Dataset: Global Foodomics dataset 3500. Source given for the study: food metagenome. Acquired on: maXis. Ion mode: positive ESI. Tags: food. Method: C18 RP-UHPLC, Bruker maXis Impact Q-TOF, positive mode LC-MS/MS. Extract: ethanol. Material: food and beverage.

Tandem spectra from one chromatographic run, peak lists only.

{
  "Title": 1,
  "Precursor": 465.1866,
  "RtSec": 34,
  "peakList": [[120.0808,100],[166.0858,91],[138.0532,20],[149.0592,10],[121.0837,10],[167.0889,8],[131.0463,6],[120.0458,6],[302.0128,4],[103.0561,4],[240.0560,4],[142.0825,3]]
}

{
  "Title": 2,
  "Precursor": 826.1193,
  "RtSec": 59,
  "peakList": [[622.0286,100],[188.0701,24],[623.0338,15],[205.0966,14],[189.0733,4],[624.0361,3],[206.1005,2]]
}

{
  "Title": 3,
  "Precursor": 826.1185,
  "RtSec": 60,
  "peakList": [[622.0286,100],[188.0701,26],[623.0320,14],[205.0974,13],[189.0718,3],[203.0514,2]]
}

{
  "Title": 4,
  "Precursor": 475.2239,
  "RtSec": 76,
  "peakList": [[144.0802,100],[145.0839,14],[161.1081,11],[195.0117,4],[143.0750,3]]
}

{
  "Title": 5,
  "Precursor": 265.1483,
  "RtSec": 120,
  "peakList": [[177.0540,100],[145.0280,92],[117.0331,29],[149.0592,21],[178.0576,10],[146.0321,8],[135.0809,6],[147.0788,5],[119.0839,5],[175.0745,4],[145.0999,4],[158.0707,4],[121.0648,4],[175.1108,3],[161.0934,3],[131.0819,3],[172.0889,3],[105.0703,3],[123.0453,3],[91.0547,3],[98.9739,3],[159.0818,2]]
}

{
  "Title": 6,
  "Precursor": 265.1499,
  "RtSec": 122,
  "peakList": [[177.0542,100],[145.0283,83],[149.0593,23],[117.0333,22],[146.0313,11],[178.0574,7],[119.0840,5],[147.0823,4],[161.0954,3],[134.0333,3],[135.0811,3],[175.0744,3],[98.9750,3],[121.0646,3],[145.0988,3],[89.0395,3],[129.0695,2],[131.0857,2],[143.0842,2],[142.0761,2],[159.0805,2]]
}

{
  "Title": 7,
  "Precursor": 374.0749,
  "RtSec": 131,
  "peakList": [[163.0386,100],[135.0430,20],[164.0430,10],[145.0295,10],[199.0966,9],[273.0248,9],[255.0135,7],[117.0365,6],[153.0166,6],[131.0010,5]]
}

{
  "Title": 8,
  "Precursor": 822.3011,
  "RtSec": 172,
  "peakList": [[177.0543,100],[822.2999,19],[142.0855,13],[178.0565,13],[498.1952,13],[160.0965,11],[499.2006,6],[339.1053,5],[145.0269,5],[435.1845,5],[321.0987,4],[203.0515,3],[663.2086,3],[411.1543,3],[480.1832,3],[145.0472,2],[195.0654,2]]
}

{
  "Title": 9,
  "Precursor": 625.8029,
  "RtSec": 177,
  "peakList": [[623.0297,100],[622.0287,68],[624.0332,21],[540.0047,11],[541.0084,9],[477.9890,6],[558.0107,4],[415.9723,4],[475.9905,3],[559.0178,3],[393.9685,3],[413.9798,3],[478.9908,3],[455.9860,3],[498.3036,2],[357.1750,2]]
}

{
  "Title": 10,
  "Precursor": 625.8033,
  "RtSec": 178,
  "peakList": [[623.0323,100],[622.0284,54],[624.0318,15],[540.0053,10],[541.0113,7],[477.9886,5],[558.0181,4],[393.9708,4],[331.9500,3],[559.0179,2],[415.9703,2],[455.9824,2],[413.9764,2],[475.9984,2],[478.9920,2]]
}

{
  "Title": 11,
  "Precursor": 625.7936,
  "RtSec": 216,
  "peakList": [[623.0317,100],[622.0284,63],[616.7866,58],[617.2890,35],[535.7604,30],[624.0339,18],[536.2616,17],[534.7562,14],[540.0051,12],[617.7892,11],[541.0079,9],[535.2549,8],[456.1981,7],[145.0491,6],[592.3784,6],[477.9904,5],[618.3006,4],[536.7653,4],[558.0168,4],[615.7800,4],[222.0756,4],[504.1846,4]]
}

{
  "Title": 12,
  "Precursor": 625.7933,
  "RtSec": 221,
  "peakList": [[623.0316,100],[622.0293,57],[535.7611,40],[536.2637,23],[624.0347,18],[457.2048,16],[540.0046,11],[616.7888,10],[625.7938,9],[457.7084,8],[617.2867,7],[541.0077,7],[536.7609,7],[477.9917,6],[558.0145,5],[458.2079,5],[544.7660,4],[592.3842,4],[415.9753,4],[537.2667,3],[455.9933,3],[478.9949,3]]
}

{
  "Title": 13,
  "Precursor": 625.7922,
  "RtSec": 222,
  "peakList": [[623.0334,100],[622.0294,64],[624.0353,17],[535.7618,15],[540.0092,14],[541.0077,8],[536.2642,8],[615.7816,8],[457.2035,6],[393.9721,5],[625.7901,5],[616.7869,5],[477.9890,4],[558.0162,4],[415.9746,4],[616.2805,4],[534.7545,4],[559.0198,3],[478.9919,3],[535.2527,3],[455.9863,3],[617.2941,3]]
}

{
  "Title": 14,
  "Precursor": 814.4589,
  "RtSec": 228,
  "peakList": [[574.3750,100],[605.3691,91],[435.2746,71],[255.2105,55],[135.0801,45],[606.3737,39],[575.3768,38],[634.3964,25],[557.3486,21],[436.2779,19],[545.3471,16],[273.2207,14],[149.0954,12],[256.2142,12],[635.3994,11],[147.0802,9],[365.2840,9],[576.3812,8],[607.3739,7],[558.3502,7],[814.4580,6],[546.3514,5]]
}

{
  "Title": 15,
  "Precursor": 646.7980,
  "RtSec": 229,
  "peakList": [[457.2060,100],[457.7078,55],[526.7550,49],[135.0803,38],[149.0955,36],[542.2518,31],[527.2549,30],[512.2425,28],[556.7634,27],[273.2220,25],[512.7476,22],[458.2088,22],[557.2672,21],[412.3204,19],[145.0482,17],[592.3848,17],[443.3166,16],[605.3745,15],[255.2101,15],[574.3741,14],[542.7541,14],[527.7593,13]]
}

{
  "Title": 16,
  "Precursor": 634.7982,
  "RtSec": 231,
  "peakList": [[535.7616,100],[536.2627,62],[457.2050,47],[625.7913,28],[536.7640,23],[616.7887,22],[457.7061,21],[626.2936,18],[145.0480,15],[617.2895,13],[544.7650,12],[592.3871,11],[610.3953,9],[545.2654,8],[537.2650,8],[617.7933,7],[430.3315,7],[255.2104,6],[626.7936,6],[127.0373,6],[458.2131,6],[633.1455,5]]
}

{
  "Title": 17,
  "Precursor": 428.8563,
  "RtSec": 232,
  "peakList": [[207.0288,100],[179.0370,15],[327.0870,15],[292.0968,10],[237.0285,9],[225.0379,8],[363.0613,7],[208.0307,7],[219.0150,6],[324.6784,6],[271.0616,6],[159.1093,6],[255.2074,6],[362.8321,5],[299.0974,4],[183.0291,4],[165.0199,4],[229.1218,4],[273.2220,4],[257.0602,4],[157.1060,4],[177.0037,4]]
}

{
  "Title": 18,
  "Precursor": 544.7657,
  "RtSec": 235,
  "peakList": [[535.7606,100],[536.2620,70],[457.2063,46],[536.7622,27],[457.7053,22],[448.3446,13],[430.3340,10],[526.7483,9],[544.7629,8],[163.0384,8],[159.1151,8],[161.1358,8],[471.1172,6],[97.0268,6],[85.0281,6],[458.2062,6],[127.0355,6],[273.2181,6],[145.0536,6]]
}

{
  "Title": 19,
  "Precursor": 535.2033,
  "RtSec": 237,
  "peakList": [[526.7551,100],[527.2567,46],[301.1079,26],[331.1192,24],[527.7581,22],[163.0384,21],[277.1072,18],[319.1159,16],[343.1176,15],[289.1058,14],[367.1265,14],[112.0754,13],[412.3224,12],[385.1320,11],[265.1082,11],[415.1371,11],[355.1167,10],[247.0977,9],[427.1403,9],[191.1429,8],[349.1271,8],[259.0921,8]]
}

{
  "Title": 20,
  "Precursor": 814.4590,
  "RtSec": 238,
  "peakList": [[812.4440,100],[752.4220,79],[814.4582,72],[754.4363,41],[753.4250,38],[572.3586,21],[590.3690,21],[574.3730,19],[755.4393,14],[632.3787,13],[435.2740,10],[605.3687,10],[634.3934,10],[592.3828,8],[255.2100,8],[543.3320,8],[573.3618,8],[591.3724,7],[575.3755,7],[430.3320,6],[253.1940,6],[650.3900,6]]
}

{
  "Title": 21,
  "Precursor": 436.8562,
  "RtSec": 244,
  "peakList": [[273.0755,100],[153.0178,31],[416.3439,28],[147.0437,18],[274.0795,14],[274.2255,12],[363.0575,11],[237.0261,10],[279.0368,10],[191.0393,10],[219.0163,9],[255.2092,9],[412.3242,8],[275.2253,8],[381.0696,8],[423.0822,7],[161.1293,7],[333.6808,7],[261.0300,7],[256.2125,6],[127.0394,6],[201.0073,5]]
}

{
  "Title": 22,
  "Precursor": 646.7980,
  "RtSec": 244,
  "peakList": [[535.7612,100],[646.7974,67],[536.2632,64],[616.7869,57],[526.7548,52],[457.2069,46],[617.2881,36],[527.2563,34],[565.7716,29],[592.3821,28],[536.7644,26],[566.2733,22],[556.7665,19],[527.7589,18],[457.7073,17],[145.0485,14],[617.7901,13],[512.2415,13],[430.3301,10],[163.0592,10],[127.0368,9],[512.7435,8]]
}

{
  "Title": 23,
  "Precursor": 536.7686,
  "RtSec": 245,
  "peakList": [[457.2055,100],[527.7632,72],[528.2652,48],[457.7073,47],[161.1318,17],[528.7648,16],[414.3362,15],[458.2096,14],[255.2108,13],[536.7687,12],[432.3472,11],[145.0483,11],[273.2203,8],[289.0708,8],[415.3377,5],[435.2742,5],[153.0178,5],[127.0378,5],[529.2670,4],[97.0287,4],[115.0396,4],[133.0508,4]]
}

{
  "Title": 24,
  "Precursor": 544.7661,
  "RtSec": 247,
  "peakList": [[535.7605,100],[536.2624,62],[457.2066,60],[457.7081,30],[536.7632,23],[430.3316,16],[448.3433,13],[527.7629,11],[145.0513,11],[458.2074,9],[255.2098,8],[161.1308,8],[544.7675,8],[431.3338,6],[127.0388,6],[537.2681,6],[435.2744,5],[528.2639,5],[273.2207,5],[115.0389,5],[449.3447,4],[85.0286,4]]
}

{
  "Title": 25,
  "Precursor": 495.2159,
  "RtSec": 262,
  "peakList": [[268.0877,100],[405.1832,32],[196.0667,25],[383.1946,17],[291.1268,14],[405.6862,11],[411.1730,11],[383.6910,10],[242.0734,10],[493.2385,10],[237.0276,9],[406.1844,7],[127.0388,7],[493.2964,7],[163.0437,7],[135.1143,6],[309.1294,6],[260.0993,6],[409.1654,6],[261.0337,6],[453.1830,6],[268.0156,5]]
}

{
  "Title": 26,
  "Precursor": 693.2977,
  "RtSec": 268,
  "peakList": [[693.3017,100],[627.2770,36],[573.1342,31],[555.1235,22],[464.2171,22],[537.2366,22],[465.2224,20],[405.2002,17],[536.7422,16],[628.2823,15],[466.2306,15],[538.2531,15],[441.0930,14],[465.7190,14],[383.1894,14],[537.7480,14],[397.3025,13],[528.2447,13],[97.0301,13],[626.2735,13],[145.0513,12],[684.2944,12]]
}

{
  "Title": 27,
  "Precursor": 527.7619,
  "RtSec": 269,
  "peakList": [[527.7629,100],[165.0892,9],[414.3349,8],[137.0956,7],[145.0516,5],[518.7478,4],[457.6922,3],[525.2074,3],[415.3409,3],[109.0991,3],[163.0397,2],[133.1017,2],[461.7503,2],[166.0951,2],[140.1066,2],[253.1925,2],[462.2390,2],[255.2087,2]]
}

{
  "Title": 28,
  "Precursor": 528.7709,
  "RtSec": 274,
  "peakList": [[528.7727,100],[457.2071,14],[519.7655,12],[525.7471,10],[457.7097,8],[416.3566,7],[161.1341,6],[462.7513,6],[255.2126,5],[127.0394,5],[520.2684,5],[520.7574,4],[97.0270,4],[121.1025,4],[526.7498,3],[448.2521,3],[527.2074,3],[147.1151,3],[191.1425,3]]
}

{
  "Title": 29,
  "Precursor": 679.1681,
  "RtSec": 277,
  "peakList": [[163.0385,100],[164.0421,12],[620.3804,11],[255.2097,5],[135.0428,4],[145.0293,3],[435.2727,3],[621.3812,3]]
}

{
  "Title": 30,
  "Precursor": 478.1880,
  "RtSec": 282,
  "peakList": [[255.0641,100],[256.0706,17],[375.1221,12],[376.1269,6],[163.0363,5]]
}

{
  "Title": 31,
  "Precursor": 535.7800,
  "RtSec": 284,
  "peakList": [[535.7789,100],[526.7752,9],[430.3672,8],[527.2775,6],[457.2102,6],[163.0382,5],[145.0493,4],[457.7045,4],[115.0371,3],[329.0807,2]]
}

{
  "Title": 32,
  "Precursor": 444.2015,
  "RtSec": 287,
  "peakList": [[285.0746,100],[165.0167,59],[341.1363,22],[183.0283,17],[221.0791,16],[286.0774,15],[273.2185,7],[179.0330,5]]
}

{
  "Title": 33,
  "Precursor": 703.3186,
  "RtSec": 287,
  "peakList": [[275.1997,100],[293.2104,51],[276.2018,21],[257.1912,13],[294.2148,13],[137.0971,10],[539.1146,7],[701.1451,7],[159.0300,7],[127.0387,6],[219.1358,6],[149.1327,5],[163.0398,5],[187.1500,4],[217.1606,4],[145.0499,4],[173.1313,4],[191.1447,4],[135.1164,4],[153.0889,4],[201.1235,4],[521.1000,4]]
}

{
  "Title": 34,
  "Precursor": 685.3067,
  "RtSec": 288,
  "peakList": [[275.2005,100],[137.0960,23],[276.2054,18],[257.1897,12],[85.0668,11],[259.2050,11],[622.0294,10],[191.1416,9],[201.1251,8],[683.4184,6],[163.0407,6],[215.1347,6],[127.0364,6],[219.1397,6],[173.1292,6],[683.2516,5],[149.0921,5]]
}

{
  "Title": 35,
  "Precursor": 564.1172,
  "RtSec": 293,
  "peakList": [[273.0762,100],[347.0430,35],[365.0542,30],[153.0181,20],[329.0334,15],[147.0454,15],[274.0785,15],[295.0552,9],[519.2582,7],[323.0442,6],[366.0602,6],[367.0609,5],[305.0357,5],[303.0528,5],[215.1586,3],[348.0455,3]]
}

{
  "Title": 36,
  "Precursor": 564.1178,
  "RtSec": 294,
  "peakList": [[519.2553,100],[273.0757,59],[365.0565,37],[347.0437,30],[520.2599,30],[153.0187,24],[147.0459,23],[329.0359,18],[337.0996,18],[315.1934,17],[477.2439,16],[274.0789,10],[366.1675,9],[145.0458,8],[348.0446,7],[271.0438,7],[545.2382,7]]
}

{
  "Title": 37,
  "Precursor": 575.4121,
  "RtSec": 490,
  "peakList": [[575.4131,100],[337.2052,6]]
}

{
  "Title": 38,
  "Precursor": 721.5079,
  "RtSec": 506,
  "peakList": [[721.5075,100],[148.9950,7],[575.5054,6],[133.0917,3],[598.4884,3]]
}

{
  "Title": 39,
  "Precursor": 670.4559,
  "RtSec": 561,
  "peakList": [[670.4578,100],[575.4980,21],[667.3978,11],[576.4985,5],[573.4641,4],[117.0947,4]]
}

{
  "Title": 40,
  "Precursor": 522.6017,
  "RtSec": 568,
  "peakList": [[522.5967,100],[520.5771,13],[203.0546,5],[381.3352,5]]
}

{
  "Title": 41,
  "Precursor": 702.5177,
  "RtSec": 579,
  "peakList": [[575.5031,100],[576.5068,40],[384.3283,11],[577.5136,10],[263.2353,9],[401.3517,9],[665.5986,8],[313.2737,8],[183.0399,8],[337.2705,6],[699.4818,5],[239.2359,5],[109.1001,4],[385.3250,4],[699.9816,4],[95.0858,3],[123.1163,3],[573.4909,3],[574.4850,3],[402.3610,3],[151.1457,3],[264.2386,3]]
}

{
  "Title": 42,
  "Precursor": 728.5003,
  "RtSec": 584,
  "peakList": [[728.4956,100],[599.5046,92],[600.5092,38],[601.5167,32],[337.2723,24],[263.2359,18],[603.5337,15],[602.5217,13],[183.0422,10],[725.4939,8],[95.0858,8],[629.4924,8],[293.2104,6],[604.5359,6],[447.2970,4],[264.2337,4],[148.9948,4],[339.2841,4],[137.1308,3]]
}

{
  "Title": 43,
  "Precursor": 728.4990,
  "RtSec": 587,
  "peakList": [[728.4950,100],[599.5032,84],[600.5075,42],[601.5162,40],[183.0409,20],[337.1047,19],[603.5345,16],[337.2714,15],[263.2347,12],[148.9959,11],[602.5200,10],[629.4793,8],[161.1306,7],[605.5461,7],[149.1331,6],[338.2806,5],[155.0112,5],[109.0982,5],[221.1861,5],[293.2105,5],[604.5355,5],[264.2378,4]]
}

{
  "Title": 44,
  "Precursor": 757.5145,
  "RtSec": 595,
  "peakList": [[757.5212,100],[184.0741,49],[575.5054,12],[755.4570,8],[631.5685,6],[629.5430,5],[185.0737,5],[183.0414,4],[630.5438,4],[369.3333,4],[632.5463,4],[621.4221,3],[225.0370,3]]
}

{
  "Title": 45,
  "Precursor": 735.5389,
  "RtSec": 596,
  "peakList": [[117.0900,100],[137.1055,83],[148.9968,76],[175.1314,63],[589.4476,55],[611.5042,43],[115.0746,41],[87.0437,38],[589.5168,36],[612.5143,35],[277.1793,34]]
}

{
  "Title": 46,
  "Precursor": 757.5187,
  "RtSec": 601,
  "peakList": [[757.5159,100],[184.0730,65],[575.5029,22],[629.5526,17],[631.5655,13],[755.4597,11],[630.5543,10],[632.5733,9],[633.5826,6],[339.1636,5],[262.2548,5],[337.2831,5]]
}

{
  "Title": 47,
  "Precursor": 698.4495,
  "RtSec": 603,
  "peakList": [[575.5031,100],[576.5072,29],[698.4503,20],[573.4904,16],[313.2708,11],[597.4892,9],[263.2370,9],[599.5026,9],[239.2364,8],[109.1020,7],[337.2738,7],[574.4927,7],[183.0413,6],[123.1150,5],[577.5112,5],[155.0108,5],[137.1320,4],[314.2780,3],[598.4945,3],[600.5123,3],[262.2561,3],[601.5246,3]]
}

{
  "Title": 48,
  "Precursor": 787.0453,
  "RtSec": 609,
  "peakList": [[787.0432,100],[184.0724,30],[785.5185,12],[659.6008,6],[599.5073,6],[575.5117,3],[600.5021,3],[175.1358,3],[185.0789,3],[447.3006,3],[601.5323,3],[563.3848,2],[117.0903,2]]
}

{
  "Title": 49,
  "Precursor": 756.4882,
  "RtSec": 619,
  "peakList": [[756.4918,100],[184.0734,15],[629.5477,8],[531.4041,6],[631.5646,5],[733.9919,3],[575.5063,3],[632.5721,3],[337.2783,3],[573.4968,3],[183.0383,3],[627.5394,2],[337.1655,2],[630.5570,2],[753.5560,2],[733.4814,2],[631.5028,2],[148.9957,2],[576.5110,2],[417.2465,2],[491.3682,2]]
}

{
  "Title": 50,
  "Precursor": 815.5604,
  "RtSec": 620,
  "peakList": [[815.5594,100],[184.0730,51],[631.5598,7],[337.1024,7],[575.5084,4],[632.5680,4],[813.4992,3],[687.6246,2],[629.5527,2],[679.4561,2]]
}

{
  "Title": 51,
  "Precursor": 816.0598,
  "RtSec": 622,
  "peakList": [[816.0620,100],[184.0727,32],[814.5502,8],[631.5644,5],[632.5739,3],[687.6216,2],[185.0754,2],[337.1054,2],[575.5058,2],[629.5547,2],[563.3751,2],[737.5103,2],[447.2889,2],[125.0031,2],[337.2776,1],[813.5213,1],[679.4634,1],[505.3322,1]]
}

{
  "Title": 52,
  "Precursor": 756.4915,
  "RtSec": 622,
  "peakList": [[756.4906,100],[184.0731,37],[531.4028,27],[629.5544,21],[532.4112,14],[575.5054,14],[630.5515,11],[631.5562,8],[627.5349,8],[337.1616,8],[155.0094,6],[753.5451,6],[576.5050,6],[313.2775,6],[183.0402,5],[370.3514,5],[573.4839,5],[148.9942,5],[754.5248,5],[734.4946,5],[83.0874,5],[263.2332,5]]
}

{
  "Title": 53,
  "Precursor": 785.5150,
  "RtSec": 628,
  "peakList": [[785.5128,100],[184.0730,18],[659.6020,7],[599.5056,5],[660.6028,4],[763.0206,4],[762.5105,3],[475.2818,3],[601.5278,3],[657.5775,3],[600.5083,2],[575.5030,2],[765.4857,2],[533.3261,2]]
}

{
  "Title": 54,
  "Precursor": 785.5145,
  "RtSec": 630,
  "peakList": [[785.5145,100],[184.0727,12],[599.5060,6],[659.5945,5],[763.0139,4],[762.5101,4],[591.3713,4],[601.5173,3],[533.3182,3],[660.5987,2],[602.5208,2],[359.2097,2],[575.5037,2],[229.1420,2],[707.4482,2]]
}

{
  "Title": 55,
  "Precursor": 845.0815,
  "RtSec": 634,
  "peakList": [[845.0846,100],[843.5729,12],[184.0723,6],[270.9055,3],[658.5872,3],[679.4600,2],[447.3050,2],[843.4606,2],[389.2567,2],[657.5936,2],[186.1177,2],[842.6598,1],[737.4952,1]]
}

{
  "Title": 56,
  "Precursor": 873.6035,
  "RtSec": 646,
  "peakList": [[873.6027,100],[447.2904,3],[175.1348,3],[575.5057,2],[186.1237,2],[737.5078,2],[273.1783,2]]
}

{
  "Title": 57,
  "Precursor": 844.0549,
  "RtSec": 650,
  "peakList": [[844.0568,100],[337.2762,12],[338.2801,7],[600.5072,6],[184.0721,5],[649.4119,3],[533.3242,3],[821.0549,3],[618.5315,3],[339.2864,3],[331.1691,3],[707.4523,3],[475.2808,3],[261.2166,2],[347.1690,2],[591.3707,2],[417.2443,2],[200.1176,2],[157.1233,2],[841.0689,2],[766.5016,2]]
}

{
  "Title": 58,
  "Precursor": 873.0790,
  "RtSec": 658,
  "peakList": [[873.0785,100],[591.3718,3],[475.2832,3],[417.2407,3],[849.5673,3],[870.5940,2],[200.1209,2],[708.4432,2],[707.4562,2],[765.4940,2],[229.1406,2],[870.0966,2],[649.4065,2],[592.3730,2]]
}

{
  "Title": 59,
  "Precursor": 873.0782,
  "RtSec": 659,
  "peakList": [[873.0775,100],[591.3690,4],[707.4600,3],[533.3400,3],[649.4106,3],[849.5731,3],[650.4213,2],[823.5388,2],[417.2410,2],[870.0991,2],[765.5034,2],[87.0438,2],[475.2921,2],[870.5970,2],[763.4765,2],[850.0818,2],[708.4578,1],[824.5427,1],[871.1038,1]]
}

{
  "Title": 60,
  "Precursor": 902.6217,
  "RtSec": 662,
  "peakList": [[902.6255,100],[447.2962,5],[737.4980,3],[347.6522,3],[505.3303,3],[215.1480,3],[795.5472,2],[389.2506,2],[679.4473,2]]
}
